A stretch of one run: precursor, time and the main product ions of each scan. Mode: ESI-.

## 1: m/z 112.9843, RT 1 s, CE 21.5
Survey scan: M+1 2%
112.9842:10 68.9943:100

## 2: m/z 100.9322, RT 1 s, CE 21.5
100.9321:100 83.9292:1 69.9996:1 69.9955:3

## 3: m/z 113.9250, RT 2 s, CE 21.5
113.9249:100 97.9299:11 96.8548:1 69.9976:13 68.9942:16

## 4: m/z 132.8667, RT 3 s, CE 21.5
132.8666:88 116.9196:4 115.9194:100 100.9320:7

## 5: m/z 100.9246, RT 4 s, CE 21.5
100.9246:100 93.0696:1 77.9787:1 57.0330:1

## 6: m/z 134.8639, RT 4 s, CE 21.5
134.8642:100 117.9175:5

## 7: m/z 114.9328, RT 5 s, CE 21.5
114.9328:100 99.9244:58 97.9302:8 68.9943:6

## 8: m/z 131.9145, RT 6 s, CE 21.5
115.9194:100 100.9322:5 99.9243:17 88.0471:3

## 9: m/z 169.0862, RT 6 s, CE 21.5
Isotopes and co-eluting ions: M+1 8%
169.0861:42 134.8933:12 126.0998:6 125.0960:100 71.0488:5 70.9008:25

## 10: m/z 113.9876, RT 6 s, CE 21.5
113.9871:22 97.9299:88 69.9977:100 68.9943:96 56.0404:8

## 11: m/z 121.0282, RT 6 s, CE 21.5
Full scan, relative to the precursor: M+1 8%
121.0282:100 94.0285:8 75.0718:5

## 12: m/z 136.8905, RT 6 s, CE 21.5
136.8905:100 93.0443:2 93.0334:7

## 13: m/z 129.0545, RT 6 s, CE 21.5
129.0553:16 115.9192:21 101.0232:16 99.9243:71 85.0279:41 84.9836:100 63.9367:15

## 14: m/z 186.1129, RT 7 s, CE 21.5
186.1127:100 178.1886:5 158.8919:12 142.9125:8 142.8969:8 139.8881:5 125.0958:71 99.9244:11

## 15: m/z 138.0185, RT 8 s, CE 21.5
138.0184:100 118.0930:5 111.0076:10 108.0207:9 99.9249:7 68.8867:5

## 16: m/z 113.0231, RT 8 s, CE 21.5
68.9943:100

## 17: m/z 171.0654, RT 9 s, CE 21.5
171.0653:53 136.8906:32 134.8930:21 127.0753:100 126.8801:16 115.9193:19 114.9329:37 113.9249:32 99.9244:15 97.9300:16

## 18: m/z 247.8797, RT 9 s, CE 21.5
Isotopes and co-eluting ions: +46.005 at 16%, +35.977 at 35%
223.3393:6 212.9100:62 188.6187:7 111.6506:7 97.2657:10 90.7788:5 88.5379:7 69.4618:100 53.0867:7 52.9973:6

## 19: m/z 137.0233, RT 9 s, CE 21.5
137.0232:100 115.0096:22 99.9242:29 93.0441:23 93.0331:98 92.9923:21

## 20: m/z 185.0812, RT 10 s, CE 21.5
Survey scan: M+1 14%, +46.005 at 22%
185.0811:62 156.8935:26 141.0909:100 140.8986:23 133.8889:11 127.1398:11 125.0958:9 116.9269:12 99.9241:19 93.9949:11

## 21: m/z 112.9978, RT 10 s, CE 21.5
70.4242:3 68.9943:100

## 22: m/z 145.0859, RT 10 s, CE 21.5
116.9272:5 116.9193:10 115.9194:100 101.9322:10 100.9322:72 99.9243:10 83.0487:2

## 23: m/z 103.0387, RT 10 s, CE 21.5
103.0386:15 100.9245:100 99.9245:8 57.0330:23 56.0190:5

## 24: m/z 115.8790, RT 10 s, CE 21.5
115.8801:5 99.9243:100 70.9200:14

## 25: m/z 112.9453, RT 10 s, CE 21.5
68.9942:100

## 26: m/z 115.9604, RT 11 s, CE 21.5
115.9598:6 99.9243:100 70.0944:8

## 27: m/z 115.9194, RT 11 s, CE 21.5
115.9194:100 99.9243:11

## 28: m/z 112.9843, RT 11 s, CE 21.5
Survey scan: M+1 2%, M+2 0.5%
112.9842:10 68.9943:100

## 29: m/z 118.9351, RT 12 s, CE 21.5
101.9225:75 100.9244:79 99.9245:100

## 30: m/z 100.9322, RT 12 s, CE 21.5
101.0228:1 100.9618:1 100.9548:1 100.9322:100 100.9246:70 100.8984:1 100.8911:1 99.9244:45

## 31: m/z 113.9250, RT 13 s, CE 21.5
113.9249:100 97.9300:10 77.9118:1 69.9977:11 68.9943:14

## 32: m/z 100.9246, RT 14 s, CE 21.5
100.9246:100 83.9293:1

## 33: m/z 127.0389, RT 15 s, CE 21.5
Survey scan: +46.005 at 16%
97.2662:15 83.0486:18 82.5568:9 71.3599:7 69.6702:20 69.6662:100 57.2301:8

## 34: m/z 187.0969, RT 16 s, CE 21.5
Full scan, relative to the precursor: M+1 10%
187.0968:100 159.8928:7 158.8921:4 125.0959:54 116.9273:4 115.9194:4 113.9248:6 99.9243:5 70.8841:7 70.8799:4

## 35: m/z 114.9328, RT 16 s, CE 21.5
114.9328:100 99.9243:80 97.9298:9 68.9943:4

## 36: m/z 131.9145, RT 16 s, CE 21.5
115.9194:100 100.9323:5 99.9243:19 70.9598:4

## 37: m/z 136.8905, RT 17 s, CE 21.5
136.8906:100 100.9250:1 93.0333:6 51.9018:1

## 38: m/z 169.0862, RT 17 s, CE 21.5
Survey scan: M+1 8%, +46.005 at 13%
169.0862:38 162.1423:4 134.8933:38 125.0959:100 125.0588:6 97.0641:4 95.8724:5 71.0487:6 70.9013:18

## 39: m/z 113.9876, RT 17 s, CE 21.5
113.9875:21 97.9299:88 74.0783:9 69.9976:91 68.9943:100 62.9764:10 55.0721:8

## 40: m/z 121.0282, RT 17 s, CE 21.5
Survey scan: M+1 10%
121.0282:100 100.9243:5

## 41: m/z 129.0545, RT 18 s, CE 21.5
129.0546:34 112.0069:17 101.0233:19 99.9244:100 85.0280:50 84.9836:68

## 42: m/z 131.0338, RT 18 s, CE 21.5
131.0340:20 113.9248:100 99.9245:50 98.9376:8 87.0437:41 85.0644:9 71.0373:28 65.9175:7

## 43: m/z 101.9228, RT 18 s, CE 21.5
101.9227:31 99.9244:100

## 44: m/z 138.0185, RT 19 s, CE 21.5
138.0185:100 108.0203:8 99.9243:11 58.9475:6

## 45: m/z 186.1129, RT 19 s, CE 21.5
186.1129:100 158.8926:5 142.9125:6 142.8973:7 125.0960:57 57.9742:5

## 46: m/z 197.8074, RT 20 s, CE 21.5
197.8074:100 178.1793:3 162.8384:29 160.8416:8 111.0504:3 74.9864:4 61.9869:5

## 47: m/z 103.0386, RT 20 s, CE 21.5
103.0384:58 100.9245:100 99.9243:32 57.0332:44 53.9834:9

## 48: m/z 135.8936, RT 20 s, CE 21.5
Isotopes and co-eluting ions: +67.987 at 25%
135.8935:100 99.9244:15 93.0331:10 89.0135:2 71.0755:11

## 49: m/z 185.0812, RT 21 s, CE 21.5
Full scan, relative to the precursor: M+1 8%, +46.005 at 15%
185.0815:64 156.8939:34 141.9035:8 141.0911:100 140.8987:15 140.8668:9 125.0955:45 123.0803:13 116.9274:7 99.9239:11

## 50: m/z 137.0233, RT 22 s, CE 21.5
137.0232:97 101.9756:15 99.9244:26 93.0331:96 79.9951:15 70.8813:100

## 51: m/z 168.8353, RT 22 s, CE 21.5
168.8353:100 134.8933:32 134.8642:5 125.0959:89 125.0592:7 97.0643:6 87.0312:5 71.0488:5 70.0212:12 70.0170:31

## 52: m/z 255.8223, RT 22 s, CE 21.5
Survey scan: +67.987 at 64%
255.8216:26 219.8448:100

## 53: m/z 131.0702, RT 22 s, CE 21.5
131.0703:31 113.9248:100 99.9244:95 87.0437:62 85.0645:16

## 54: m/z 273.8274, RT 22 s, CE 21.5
273.8271:77 179.8392:84 155.4363:43 139.5837:35 76.2269:35 71.1901:78 71.1867:92 71.1819:100 58.6885:43 53.0231:34

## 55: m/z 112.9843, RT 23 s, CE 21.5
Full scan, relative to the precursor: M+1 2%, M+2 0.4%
112.9842:10 68.9943:100

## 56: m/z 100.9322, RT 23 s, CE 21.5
101.0230:1 100.9665:1 100.9322:100 100.9246:57 100.9020:1 100.8942:1 99.9244:42

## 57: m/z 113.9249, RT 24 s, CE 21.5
113.9249:100 97.9299:13 69.9976:18 68.9943:16 67.9863:1

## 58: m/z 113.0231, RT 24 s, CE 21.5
69.3165:4 68.9943:100

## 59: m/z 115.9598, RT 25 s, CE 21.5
99.9244:100 70.4240:15

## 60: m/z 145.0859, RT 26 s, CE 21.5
116.9273:5 116.9195:10 115.9194:100 101.9326:8 101.0594:3 100.9322:71 99.9243:11 83.0489:3

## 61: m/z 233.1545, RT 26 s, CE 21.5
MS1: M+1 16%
233.1543:100 188.9416:2 186.9458:2 139.8938:1 94.9068:1 83.0489:2

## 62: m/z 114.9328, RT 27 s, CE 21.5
114.9327:100 99.9243:78 97.9299:11 80.0113:2 68.9942:7

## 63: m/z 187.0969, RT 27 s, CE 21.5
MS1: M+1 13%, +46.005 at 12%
187.0969:100 159.8929:5 158.8922:7 143.8984:5 142.8971:4 125.0959:50 113.9250:7 99.9245:5 70.9603:5 70.9562:4

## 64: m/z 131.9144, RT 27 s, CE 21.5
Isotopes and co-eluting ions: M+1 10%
115.9194:100 100.9323:5 99.9243:14 69.4698:16

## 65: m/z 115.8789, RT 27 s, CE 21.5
115.8786:5 99.9243:100

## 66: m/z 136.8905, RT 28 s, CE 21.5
136.8905:100 99.9240:1 93.0332:9 78.8796:1

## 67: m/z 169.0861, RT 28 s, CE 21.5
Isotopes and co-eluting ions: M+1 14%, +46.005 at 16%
169.0859:33 166.1225:4 134.8935:57 134.8640:10 125.0959:100 125.0592:9 71.0486:7

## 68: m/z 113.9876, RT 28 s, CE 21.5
113.9875:12 97.9298:56 93.9743:7 69.9976:71 68.9942:100

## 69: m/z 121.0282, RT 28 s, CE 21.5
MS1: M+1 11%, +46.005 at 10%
121.0282:100 96.0545:4 94.0283:8

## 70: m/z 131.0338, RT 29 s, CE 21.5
131.0339:29 113.9248:100 109.9999:7 99.9243:59 98.9376:8 87.0437:48 85.0645:17 59.9749:6

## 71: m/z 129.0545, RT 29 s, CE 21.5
129.0549:35 99.9243:67 85.0280:84 84.9836:100 84.9471:29 77.9869:25 54.0206:24

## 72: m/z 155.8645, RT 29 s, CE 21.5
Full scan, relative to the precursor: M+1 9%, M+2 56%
155.8647:100 113.9247:24 98.9380:6 70.9745:28

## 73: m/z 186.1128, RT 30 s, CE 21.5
186.1128:100 169.0879:4 158.8922:9 142.9127:4 142.8976:4 141.9043:6 139.8887:4 125.0959:70 99.9250:4

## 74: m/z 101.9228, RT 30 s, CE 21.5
101.9227:33 99.9244:100

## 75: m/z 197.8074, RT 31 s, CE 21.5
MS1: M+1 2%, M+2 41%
197.8074:100 162.8381:24 160.8406:8 160.8294:2 61.9868:2 52.9263:1

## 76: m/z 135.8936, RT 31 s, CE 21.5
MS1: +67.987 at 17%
135.8935:100 108.0177:3 99.9243:15 84.9423:3

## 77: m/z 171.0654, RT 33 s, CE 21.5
171.0654:44 147.0823:10 136.8907:30 134.8937:30 127.1116:12 127.0753:100 126.8798:10 108.1324:10 97.9298:10 70.8811:62

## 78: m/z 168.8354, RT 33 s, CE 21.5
168.8353:65 134.8935:18 125.0959:100 125.0593:5 56.0027:4

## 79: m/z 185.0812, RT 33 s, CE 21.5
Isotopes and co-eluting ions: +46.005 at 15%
185.0814:74 156.8933:55 141.0912:100 140.8987:30 123.0799:14 99.9245:16 97.0643:17

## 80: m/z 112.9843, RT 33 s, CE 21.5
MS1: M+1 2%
112.9843:10 68.9943:100

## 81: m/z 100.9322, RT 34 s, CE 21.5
101.0231:1 100.9625:1 100.9548:1 100.9322:100 100.9246:56 100.8982:1 99.9244:40

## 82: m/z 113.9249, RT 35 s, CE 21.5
113.9249:100 97.9299:12 69.9976:16 68.9943:17

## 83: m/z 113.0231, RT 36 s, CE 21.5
68.9943:100

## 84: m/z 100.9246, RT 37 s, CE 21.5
100.9246:100 83.9292:1

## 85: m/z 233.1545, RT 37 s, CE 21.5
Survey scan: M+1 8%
233.1544:100 188.9416:2 105.9932:1 53.0330:1

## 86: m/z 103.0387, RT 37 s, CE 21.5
103.0385:35 100.9246:100 99.9246:12 57.0330:28

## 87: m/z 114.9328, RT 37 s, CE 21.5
114.9327:100 99.9243:81 97.9298:10 68.9942:7

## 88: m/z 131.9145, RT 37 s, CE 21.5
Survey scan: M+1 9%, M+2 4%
115.9194:100 100.9323:5 99.9244:13

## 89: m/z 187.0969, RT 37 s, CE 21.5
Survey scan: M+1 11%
187.0969:100 159.8929:7 158.8919:4 143.8983:4 142.8972:4 125.0959:45 115.9197:4 113.9248:7 99.9242:4 70.9579:9

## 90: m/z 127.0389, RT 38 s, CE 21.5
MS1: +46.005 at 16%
127.0384:47 111.0862:29 84.8818:25 83.0487:100 65.0560:30

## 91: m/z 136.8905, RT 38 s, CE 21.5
136.8905:100 93.0331:5

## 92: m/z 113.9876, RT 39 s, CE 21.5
113.9879:16 98.0955:6 97.9299:61 69.9976:81 68.9942:100 50.9706:7

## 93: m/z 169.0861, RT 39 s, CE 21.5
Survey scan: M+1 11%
169.0865:40 154.0469:5 134.8935:58 134.8644:9 125.0959:100 125.0595:11 97.0646:7 89.9329:5 71.0486:9 66.9962:5

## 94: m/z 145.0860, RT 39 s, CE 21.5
116.9274:4 116.9195:9 115.9194:100 101.9323:8 101.0594:4 100.9322:66 99.9244:9 83.0487:5

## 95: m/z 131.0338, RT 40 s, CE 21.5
131.0336:29 120.1332:7 113.9250:100 99.9245:72 87.0435:58 85.0643:20 73.0390:8

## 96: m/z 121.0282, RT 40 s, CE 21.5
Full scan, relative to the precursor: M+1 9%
121.0282:100 94.0285:4 60.9027:3

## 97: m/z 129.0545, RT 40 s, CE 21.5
129.0545:30 99.9243:68 85.0278:80 84.9836:100 75.0454:29

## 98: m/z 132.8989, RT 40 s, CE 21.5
132.8994:5 116.9195:3 115.9194:100 100.9321:6

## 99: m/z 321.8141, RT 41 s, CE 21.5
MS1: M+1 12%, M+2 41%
227.7949:57 225.7966:24 172.8292:56 162.8380:100 112.9771:21 96.9216:20

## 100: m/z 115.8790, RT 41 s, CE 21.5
99.9244:100

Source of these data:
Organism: Solanum lycopersicum
MS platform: Thermo Q Exactive Plus Orbitrap
Preparation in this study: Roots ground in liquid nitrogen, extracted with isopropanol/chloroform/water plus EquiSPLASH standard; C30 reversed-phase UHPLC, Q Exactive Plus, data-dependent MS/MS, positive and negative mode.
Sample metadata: extract: isopropanol/chloroform/methanol lipid extraction; strain: Moneymaker; treatment: hypoxia (48 h waterlogging); material: roots; method: C30 reversed phase, negative mode
Data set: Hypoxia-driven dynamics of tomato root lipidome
